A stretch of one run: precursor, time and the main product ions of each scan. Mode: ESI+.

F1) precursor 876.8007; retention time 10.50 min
strong (>30%): 577.516 603.531 876.796
medium (5-30%): 265.253 579.094 579.455 859.772
weak (<5%): 339.290 575.502 578.528 605.540 873.992

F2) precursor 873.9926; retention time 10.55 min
strong (>30%): 574.494 575.503 576.505 786.608
medium (5-30%): 184.075 245.225 552.498 573.480 577.518 578.520 591.536 599.499 600.511 601.529 602.511 758.572 815.729 856.713 856.746 856.773
weak (<5%): 287.238 599.512 600.490 602.540 758.545 758.592

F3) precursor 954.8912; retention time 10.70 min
strong (>30%): 603.535 605.550 631.566 653.550 655.565 937.821
medium (5-30%): 315.270 339.290 577.520 627.535 629.550 633.581 657.583 681.582 919.811
weak (<5%): 265.253 289.254 297.259 317.285 341.306 625.518

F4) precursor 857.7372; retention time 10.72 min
strong (>30%): 857.734
medium (5-30%): 165.091 441.372 443.388 591.439
weak (<5%): 175.075 177.091 179.106 205.123 415.355 429.371 593.450

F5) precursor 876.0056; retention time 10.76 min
strong (>30%): 575.504 576.504 578.522 602.519 858.737
medium (5-30%): 577.519 601.519 603.538 604.537 760.579 788.616
weak (<5%): 165.092 441.370 442.378 592.448

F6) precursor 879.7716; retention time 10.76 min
strong (>30%): 577.518 578.522 579.534 580.537 605.550 606.553
weak (<5%): 862.794

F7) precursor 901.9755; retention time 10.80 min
strong (>30%): 601.517 602.521 604.536
medium (5-30%): 603.535 628.536 884.778
weak (<5%): 577.519 578.521 786.598

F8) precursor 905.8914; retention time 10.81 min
strong (>30%): 578.520 603.532 604.535 605.547 606.550 632.567
medium (5-30%): 575.503 576.506 577.518 607.568 608.565 631.564 888.808
weak (<5%): 265.253 634.584

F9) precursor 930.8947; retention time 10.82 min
strong (>30%): 601.517 603.532 605.547 629.548 631.563 633.579 913.819
medium (5-30%): 575.503 657.580
weak (<5%): 265.253 339.290 577.519 659.598 895.810

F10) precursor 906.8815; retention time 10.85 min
strong (>30%): 604.537 605.543 606.552 607.555
medium (5-30%): 577.517 578.522 579.525 603.534 632.568 633.572 889.811
weak (<5%): 608.567 609.571 631.563

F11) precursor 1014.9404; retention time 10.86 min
strong (>30%): 1014.935
medium (5-30%): 102.129
weak (<5%): 88.114 603.525 693.625 997.799 997.835 997.880

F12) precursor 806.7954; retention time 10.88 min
strong (>30%): 789.767 806.798
medium (5-30%): 184.074 267.269
weak (<5%): 519.476

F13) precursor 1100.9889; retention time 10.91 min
strong (>30%): 827.711 1100.976
medium (5-30%): 575.503 577.518 603.532 801.696 803.713 829.724 1083.950
weak (<5%): 547.471 549.488 551.500 573.485 601.520 855.740

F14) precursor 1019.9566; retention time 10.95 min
strong (>30%): 937.820 1019.946
medium (5-30%): 102.129 369.350
weak (<5%): 103.132 130.158

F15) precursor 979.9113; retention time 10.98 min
strong (>30%): 88.114 89.117
medium (5-30%): 90.119 116.146 341.299 342.301 503.126 578.519 603.536 604.536 605.542 606.547 630.545 633.577 634.586 652.519 679.588 680.567 705.567 911.814 962.807 962.839

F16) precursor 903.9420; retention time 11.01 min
strong (>30%): 603.534 604.537
medium (5-30%): 602.522 606.552 886.794
weak (<5%): 605.546

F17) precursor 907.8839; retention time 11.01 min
strong (>30%): 577.519 578.523 605.550 606.553 607.566 608.569 633.582 634.585
medium (5-30%): 580.538
weak (<5%): 579.533 890.826

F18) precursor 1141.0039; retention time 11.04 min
strong (>30%): 1141.007
medium (5-30%): 575.500 577.520 601.521 603.535 841.726 843.753 867.737 1123.986
weak (<5%): 561.488 563.506 585.483 587.508 589.510 591.524 599.499 603.565 605.549 812.790 813.701 823.731 839.726 840.741 853.724 855.742 869.742 881.750 1105.985

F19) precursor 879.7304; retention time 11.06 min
strong (>30%): 578.520 579.529 580.534 605.547 606.551 879.741
medium (5-30%): 577.517 604.540
weak (<5%): 597.487 623.496 862.793

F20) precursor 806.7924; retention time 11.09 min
strong (>30%): 184.074 533.529 535.545 806.795
medium (5-30%): 507.517 561.567 563.575 789.772
weak (<5%): 505.495 549.555

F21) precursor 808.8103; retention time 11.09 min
strong (>30%): 791.784
medium (5-30%): 184.073 749.505 808.807
weak (<5%): 267.269 285.281 535.541

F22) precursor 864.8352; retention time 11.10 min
strong (>30%): 565.554 591.569 864.834
medium (5-30%): 563.539 577.518 579.534 847.809
weak (<5%): 593.584 605.548 619.601

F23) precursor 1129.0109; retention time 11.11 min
strong (>30%): 855.743 1129.006
medium (5-30%): 575.503 577.517 603.534 829.727 831.742 1111.975
weak (<5%): 549.487 573.486 599.501 601.519 827.707 857.755

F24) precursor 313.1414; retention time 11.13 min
strong (>30%): 91.056 149.025 313.143
medium (5-30%): 65.043 88.121 205.084 269.039

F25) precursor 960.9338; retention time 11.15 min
strong (>30%): 577.518 605.550 633.581 659.597 661.611 687.628
medium (5-30%): 603.535 631.565 943.869
weak (<5%): 660.601

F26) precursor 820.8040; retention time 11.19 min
strong (>30%): 521.528 547.545 820.803
medium (5-30%): 519.512 521.458 523.470 547.471 549.485 549.558 561.556 575.505
weak (<5%): 184.074 265.254 533.535 535.542 575.528 575.574 577.526 603.535 679.581 762.591

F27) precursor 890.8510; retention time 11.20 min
strong (>30%): 591.568 593.585 617.584
medium (5-30%): 575.500 577.520 589.553 603.533 619.601 873.822
weak (<5%): 605.548

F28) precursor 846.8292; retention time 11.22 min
strong (>30%): 547.543 549.486 575.501 846.819
medium (5-30%): 184.074 545.522 547.471 549.558 573.486 573.559 575.570 577.512 601.512 759.574 788.613 829.731
weak (<5%): 503.479 517.500 603.535 758.567 829.816

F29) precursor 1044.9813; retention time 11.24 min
strong (>30%): 1044.980
medium (5-30%): 102.129
weak (<5%): 60.083 74.098 88.113 100.113 101.120 695.609 695.639 697.643 699.654 721.640 747.648 771.724 984.763 1027.717 1027.879 1027.913 1027.979

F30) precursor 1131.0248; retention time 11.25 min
strong (>30%): 577.517 831.742 857.756 1131.021
medium (5-30%): 575.502 603.534 1113.999
weak (<5%): 551.503 601.518 829.725

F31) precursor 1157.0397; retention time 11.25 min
strong (>30%): 577.518 603.534 857.756 883.772 1157.036
medium (5-30%): 575.502 601.518 1140.012
weak (<5%): 545.492 855.741 859.770

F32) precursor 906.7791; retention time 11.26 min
strong (>30%): 605.547 606.549 607.560 633.576
medium (5-30%): 577.518 578.523 579.525 604.540 632.573
weak (<5%): 603.526

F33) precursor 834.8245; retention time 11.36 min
strong (>30%): 535.543 561.559 834.828
medium (5-30%): 184.073 533.528 563.576
weak (<5%): 505.488 519.517 535.462 549.484 589.585 651.532 761.581 775.520 817.777

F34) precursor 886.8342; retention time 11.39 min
strong (>30%): 587.573 589.591 613.575
medium (5-30%): 395.361 561.562 563.580 585.566 587.499 589.512 599.502 601.517 630.600 785.585 869.836
weak (<5%): 149.132 163.148 265.257 529.498 535.557 543.498 545.490 591.610 603.529 604.549 615.611 621.487 804.552 869.726

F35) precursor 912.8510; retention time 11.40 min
strong (>30%): 912.848
medium (5-30%): 613.571 630.595
weak (<5%): 81.073 109.102 121.103 149.131 159.118 161.132 163.148 189.161 463.430 475.418 477.439 531.494 563.576 589.593 591.575 615.590 615.606 617.632 639.606 811.604 824.605 830.555 877.742 894.704 895.856

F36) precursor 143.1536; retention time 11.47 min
strong (>30%): 101.108 143.155
medium (5-30%): 59.064 83.048 84.082 102.092
weak (<5%): 68.054 83.061 125.116

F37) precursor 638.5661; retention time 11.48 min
strong (>30%): 339.289 603.535 638.574
medium (5-30%): 621.311 621.545
weak (<5%): 337.275 341.297 509.187 620.634

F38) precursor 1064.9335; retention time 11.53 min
strong (>30%): 717.677 791.665 791.749 1047.921
medium (5-30%): 177.163 321.262 399.317 535.432 537.440 551.498 552.512 601.496 603.501 623.514 651.516 651.542 689.642 691.637 743.689 765.672 791.697 793.682 897.763 982.886 1047.979
weak (<5%): 121.099 347.272 718.676

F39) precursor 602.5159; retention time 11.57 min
strong (>30%): 88.113 602.518
weak (<5%): 133.087 415.253 416.259 417.259 525.221 537.256 555.259

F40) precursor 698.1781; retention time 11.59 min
strong (>30%): 638.158 698.179
medium (5-30%): 521.141 594.168 656.171
weak (<5%): 369.353

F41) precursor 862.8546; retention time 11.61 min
strong (>30%): 563.575 589.590 862.855
medium (5-30%): 561.559 563.503 603.536
weak (<5%): 505.497 519.517 577.516 589.516 591.608 761.591 845.836

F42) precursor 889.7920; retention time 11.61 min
strong (>30%): 589.591 590.594 889.796
medium (5-30%): 589.518 590.521 592.531 592.613 604.531 788.617
weak (<5%): 59.064 531.509 532.510 562.556 588.586 591.537 591.603 601.507 602.516 603.537 616.609 758.574 872.854

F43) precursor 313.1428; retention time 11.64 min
strong (>30%): 91.056 149.023
medium (5-30%): 187.029 205.085 226.991 239.071 269.031
weak (<5%): 65.042 105.030 227.116 294.927 296.227

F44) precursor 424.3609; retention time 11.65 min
strong (>30%): 239.148 407.336 424.363
medium (5-30%): 88.114 89.062 133.085 177.114 337.196
weak (<5%): 341.195

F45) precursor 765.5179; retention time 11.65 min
strong (>30%): 624.507 765.526
medium (5-30%): 618.181 623.501

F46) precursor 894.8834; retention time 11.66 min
strong (>30%): 621.618 894.876
medium (5-30%): 551.501 579.533 593.586 877.861
weak (<5%): 549.483 649.644

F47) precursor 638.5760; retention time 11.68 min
strong (>30%): 339.290 603.534 638.572
medium (5-30%): 621.302 621.543
weak (<5%): 265.252 337.261 341.305

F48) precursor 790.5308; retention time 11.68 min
strong (>30%): 649.518 790.534
medium (5-30%): 184.074 747.495
weak (<5%): 185.075 732.552

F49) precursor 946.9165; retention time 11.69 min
strong (>30%): 647.635 946.909
medium (5-30%): 603.534 645.618 649.649 673.652 929.888
weak (<5%): 619.603

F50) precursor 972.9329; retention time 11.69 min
strong (>30%): 673.648 675.666 955.843
medium (5-30%): 88.114 601.514 603.532 645.618 647.634 671.633
weak (<5%): 369.352 699.667

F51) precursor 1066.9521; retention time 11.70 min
strong (>30%): 793.684 1049.925 1066.950
medium (5-30%): 177.164 537.445 603.513 899.782
weak (<5%): 347.273 669.560

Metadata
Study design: Mice fed a 5% ethanol diet for 10 days were injected with adenovirus expressing shRNA against Bmal1 or a control shRNA (Lacz) to test how Bmal1 knockdown affects liver metabolism. Liver tissue from each group was pooled. Pooled plasma, lipid standards and pooled experiment samples served as QC and standards.
Run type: pooled QC
Method: positive mode
Title: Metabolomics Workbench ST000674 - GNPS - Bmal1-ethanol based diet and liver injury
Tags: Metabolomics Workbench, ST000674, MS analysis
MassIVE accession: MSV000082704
